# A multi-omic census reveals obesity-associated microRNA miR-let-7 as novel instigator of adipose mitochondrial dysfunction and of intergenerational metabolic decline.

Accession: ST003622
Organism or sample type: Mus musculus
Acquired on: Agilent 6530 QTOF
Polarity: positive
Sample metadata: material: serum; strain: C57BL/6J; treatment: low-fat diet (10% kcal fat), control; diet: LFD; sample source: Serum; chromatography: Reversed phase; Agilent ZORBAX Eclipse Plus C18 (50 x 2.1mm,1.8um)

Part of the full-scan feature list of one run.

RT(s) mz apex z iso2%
246 605.866 1.9e3 3 -
246 601.210 1.6e3 - -
246 183.097 1.3e3 - -
246 360.220 1.3e3 - -
246 223.990 1.1e3 - -
246 90.009 1.1e3 - -
246 927.775 9.3e2 2 -
246 89.006 7.7e2 - -
246 116.980 8.1e2 - -
247 533.176 3.7e3 1 -
247 359.131 1.5e3 - -
247 110.011 1.1e3 - -
247 369.195 8.4e2 - -
247 952.487 2.0e3 1 -
247 133.088 1.6e3 - -
247 161.067 1.6e3 - -
247 230.102 1.5e3 - -
247 177.112 1.3e3 - -
247 853.801 1.1e3 2 -
247 365.177 9.2e2 - -
247 306.352 8.1e2 - -
247 89.061 1.9e3 - -
247 678.783 1.3e3 2 -
247 111.043 9.3e2 - -
248 244.081 2.2e3 - -
248 222.101 1.8e3 - -
248 129.057 7.7e2 - -
248 158.097 2.5e3 - -
248 273.097 2.3e3 - -
248 420.235 1.3e3 - -
248 145.049 1.3e3 - -
248 151.036 8.7e2 - -
248 201.109 7.6e2 - -
248 419.311 7.1e2 - -
248 514.286 3.0e3 - -
248 158.101 2.1e3 - -
248 178.087 1.3e3 - -
248 127.112 1.1e3 - -
248 621.276 1.1e3 - -
248 129.061 7.5e2 - -
249 361.147 1.5e3 - -
249 127.110 1.2e3 - -
249 329.205 8.1e2 - -
249 172.097 2.6e3 - -
249 509.202 2.6e3 1 -
249 224.093 2.2e3 - -
249 186.113 2.1e3 - -
249 531.188 1.2e3 - -
249 143.102 1.1e3 - -
249 279.144 8.3e2 - -
249 659.249 1.9e3 - -
249 362.216 1.8e3 - -
249 357.092 1.6e3 - -
249 103.040 1.6e3 - -
250 267.144 3.2e3 - -
250 698.616 1.9e3 - -
250 217.109 9.0e2 - -
250 559.094 4.0e3 - -
250 698.864 3.4e3 2 -
250 931.148 1.1e3 3 -
250 451.198 8.0e2 - -
250 245.101 3.3e3 - -
250 559.693 3.0e3 - -
250 466.081 2.3e3 3 -
250 460.239 1.6e3 - -
250 559.892 1.6e3 - -
250 465.192 1.5e3 - -
250 178.118 1.4e3 - -
250 240.146 1.4e3 - -
250 223.119 1.3e3 - -
250 42.035 1.2e3 - -
250 931.811 1.1e3 3 -
250 157.086 9.0e2 - -
250 195.123 7.4e2 - -
251 466.245 3.4e3 3 -
251 698.610 2.2e3 2 -
251 429.240 2.0e3 - -
251 412.219 2.0e3 - -
251 229.104 1.1e3 - -
251 154.967 1.0e3 - -
251 227.172 9.9e2 - -
251 98.985 9.4e2 - -
251 249.151 8.9e2 - -
251 434.199 3.6e3 - -
251 244.155 2.2e3 - -
251 179.991 1.8e3 - -
251 136.056 1.2e3 - -
251 127.039 9.9e2 - -
251 142.959 7.5e2 - -
251 487.176 7.4e2 - -
251 109.075 7.3e2 - -
251 583.210 3.8e3 1 -
251 226.164 3.0e3 - -
251 113.060 1.7e3 - -
251 83.050 1.7e3 - -
251 333.115 1.5e3 - -
251 178.123 1.2e3 - -
251 120.078 1.1e3 - -
251 102.127 1.1e3 - -
251 599.183 7.7e2 - -
252 140.068 2.3e3 - -
252 151.034 8.7e2 - -
252 276.127 3.8e3 - -
252 167.012 1.5e3 - -
252 225.110 1.4e3 - -
252 160.098 1.8e3 - -
252 275.115 1.1e3 - -
253 274.110 1.3e3 - -
253 145.046 1.1e3 - -
253 316.220 9.5e2 - -
253 84.960 8.6e2 - -
253 601.604 1.9e3 - -
253 141.089 1.2e3 - -
253 105.036 1.2e3 - -
253 133.091 1.1e3 - -
253 249.157 1.1e3 - -
253 177.112 7.0e2 - -
253 167.108 6.9e2 - -
253 358.205 2.5e3 - -
253 245.102 2.1e3 - -
253 201.123 1.6e3 - -
253 912.885 1.5e3 2 -
253 144.067 1.3e3 - -
253 331.166 1.2e3 - -
253 174.059 1.1e3 - -
253 944.548 7.8e2 - -
253 517.197 7.0e2 - -
254 284.113 3.2e3 - -
254 340.185 2.3e3 - -
254 553.232 1.8e3 - -
254 89.059 1.2e3 - -
254 223.117 1.2e3 - -
254 116.072 8.3e2 - -
254 724.323 8.1e2 - -
254 356.164 7.5e2 - -
254 575.209 3.0e3 - -
254 420.425 1.7e3 - -
254 424.926 1.5e3 - -
254 560.892 1.4e3 - -
254 972.438 1.1e3 - -
254 842.849 9.8e2 2 -
254 719.353 8.1e2 1 -
254 847.831 3.8e3 2 -
254 424.418 3.7e3 - -
254 560.233 2.8e3 3 -
254 424.671 2.6e3 - -
254 879.435 1.7e3 1 -
254 240.142 1.6e3 - -
254 417.177 1.3e3 - -
254 810.900 1.1e3 - -
254 498.254 3.1e3 1 -
254 555.567 3.0e3 3 -
254 840.341 2.7e3 2 -
254 831.249 1.9e3 - -
254 420.678 1.5e3 - -
254 416.932 1.3e3 2 -
254 298.130 1.3e3 - -
254 555.242 1.1e3 - -
254 440.226 9.8e2 - -
254 509.215 8.5e2 - -
255 156.101 1.2e3 - -
255 840.228 1.1e3 - -
255 549.173 8.4e2 3 -
255 174.112 8.0e2 - -
255 837.224 7.3e2 - -
255 830.245 4.1e3 2 -
255 634.339 3.7e3 1 -
255 811.778 3.5e3 1 -
255 748.402 2.5e3 2 -
255 748.651 2.5e3 - -
255 718.327 1.5e3 - -
255 656.324 1.2e3 - -
255 529.168 9.5e2 - -
255 835.737 8.4e2 - -
255 245.185 8.0e2 - -
255 847.342 7.2e2 - -
255 547.306 4.0e3 - -
255 621.231 1.9e3 - -
255 748.153 1.5e3 - -
255 598.923 1.4e3 - -
255 837.733 1.4e3 - -
255 740.357 1.3e3 2 -
255 997.203 9.0e2 3 -
255 372.191 7.5e2 - -
255 849.220 7.3e2 - -
256 569.283 9.4e2 - -
256 456.243 7.2e2 - -
256 850.222 7.2e2 2 -
256 76.040 3.1e3 - -
256 597.781 2.1e3 2 -
256 735.774 1.5e3 2 -
256 550.323 1.2e3 - -
256 478.228 1.0e3 - -
256 320.180 8.6e2 - -
256 599.125 8.3e2 - -
256 312.164 1.9e3 - -
256 311.171 1.6e3 - -
256 781.333 1.5e3 - -
256 762.287 9.7e2 2 -
256 685.852 8.8e2 2 -
